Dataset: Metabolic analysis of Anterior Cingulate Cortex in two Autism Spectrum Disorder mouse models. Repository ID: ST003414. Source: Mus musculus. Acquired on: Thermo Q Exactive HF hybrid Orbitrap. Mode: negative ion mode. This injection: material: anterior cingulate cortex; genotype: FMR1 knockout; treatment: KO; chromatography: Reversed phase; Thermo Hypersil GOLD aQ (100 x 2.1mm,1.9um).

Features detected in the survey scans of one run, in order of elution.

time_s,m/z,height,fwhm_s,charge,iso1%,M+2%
767,116.9071,1.5e5,3,-,-,-
767,202.9495,1.5e5,113,-,-,-
767,116.9315,1.1e5,7,-,-,-
767,261.8614,1.0e5,88,-,-,-
768,241.1815,4.3e5,4,1,17,-
768,333.2081,2.3e5,5,1,19,-
768,255.1973,1.8e5,5,-,-,-
768,314.9397,7.9e5,4,1,14,94
768,318.9336,2.4e5,3,-,-,-
768,116.9058,1.7e5,12,-,-,-
768,243.1972,1.6e5,3,-,-,-
769,230.9392,1.2e6,110,-,-,-
769,229.9430,9.1e5,99,-,-,-
769,214.8599,5.5e5,111,-,-,-
769,439.3190,4.4e5,4,1,24,-
769,228.9465,2.9e5,80,-,-,-
769,115.8992,2.8e5,14,-,-,-
769,379.2973,2.2e5,4,-,-,-
769,329.2342,2.0e5,7,-,-,-
769,306.9078,1.9e5,4,-,-,-
769,315.2548,1.5e5,4,-,-,-
769,299.7770,1.5e5,89,-,-,-
769,330.9345,1.4e5,4,-,-,-
769,249.1865,1.3e5,5,-,-,-
769,332.9316,1.3e5,4,-,-,-
769,350.8976,8.7e5,4,1,13,48
769,348.9006,6.4e5,4,1,17,-
769,261.1865,3.2e5,4,1,24,-
769,115.9426,2.8e5,9,-,-,-
769,304.9108,1.5e5,4,-,-,-
769,301.2393,1.3e5,4,-,-,-
769,129.0925,1.3e5,114,-,-,-
770,879.7009,1.3e5,5,-,-,-
770,374.2921,1.0e5,7,-,-,-
770,215.1658,4.5e5,4,1,14,-
770,879.8443,1.2e5,6,-,-,-
770,1026.4861,1.1e5,3,-,-,-
771,317.7799,3.3e5,88,-,-,-
771,303.1974,1.2e5,5,-,-,-
771,218.8528,3.0e5,109,-,-,-
771,556.2692,1.7e5,7,-,-,-
771,879.5578,1.3e5,3,-,-,-
771,879.9869,1.1e5,6,-,-,-
771,157.9451,1.1e5,105,-,-,-
772,267.1971,4.1e5,4,1,22,-
772,353.1800,5.0e5,12,1,23,-
772,375.2185,1.9e5,6,1,30,-
773,115.9234,3.3e5,1,-,-,-
773,116.9332,1.2e5,19,-,-,-
773,227.1659,3.4e5,3,1,14,-
774,359.2235,5.4e5,5,1,25,-
774,140.9310,1.7e5,101,-,-,-
774,473.2199,5.9e5,5,1,32,-
774,1174.2152,1.2e5,3,-,-,-
774,351.2185,1.2e5,4,-,-,-
774,357.2461,1.1e5,4,-,-,-
775,1173.9664,1.3e5,3,-,-,-
775,115.9436,2.8e5,13,-,-,-
775,531.3011,1.4e5,4,-,-,-
775,1173.8431,1.0e5,4,-,-,-
776,439.3189,3.4e5,4,1,27,-
776,183.1395,1.8e5,4,-,-,-
777,311.2236,9.3e5,7,1,20,-
777,115.8978,2.5e5,3,-,-,-
777,379.2973,2.1e5,5,-,-,-
777,314.7854,1.6e5,70,-,-,-
777,327.1643,1.3e5,3,-,-,-
777,283.2114,4.2e5,16,-,-,-
777,299.0270,1.2e5,5,-,-,-
778,244.1381,2.0e5,3,-,-,-
778,243.1971,2.5e5,4,1,15,-
778,274.8769,2.2e5,96,-,-,-
778,284.1955,2.0e5,17,-,-,-
778,115.9163,1.4e5,17,-,-,-
778,291.1610,1.1e5,5,-,-,-
779,283.1922,1.1e6,18,-,-,-
779,316.7798,8.0e5,99,-,-,-
779,285.2078,6.3e5,4,1,19,-
779,115.9252,2.4e5,17,-,-,-
779,116.9335,1.3e5,10,-,-,-
780,259.8650,1.2e5,84,-,-,-
780,229.1815,5.0e5,3,1,16,-
780,301.2391,1.2e5,4,-,-,-
780,159.0454,1.1e5,78,-,-,-
781,307.1593,1.2e5,4,-,-,-
781,315.1974,2.0e5,4,1,25,-
781,373.2029,1.0e5,5,-,-,-
782,190.0752,3.4e5,89,-,-,-
782,281.2128,2.2e5,8,-,-,-
782,241.1815,7.0e5,4,1,18,-
782,287.2235,5.2e5,4,1,18,-
782,281.1434,1.8e5,3,-,-,-
783,231.1397,1.1e5,4,-,-,-
783,313.1819,3.2e5,4,1,21,-
784,335.1915,1.1e5,4,-,-,-
784,289.0320,2.0e5,117,-,-,-
784,255.1972,2.0e5,5,-,-,-
785,219.1760,1.4e5,6,-,-,-
785,295.2286,3.3e5,4,1,23,-
785,287.0388,2.3e5,102,-,-,-
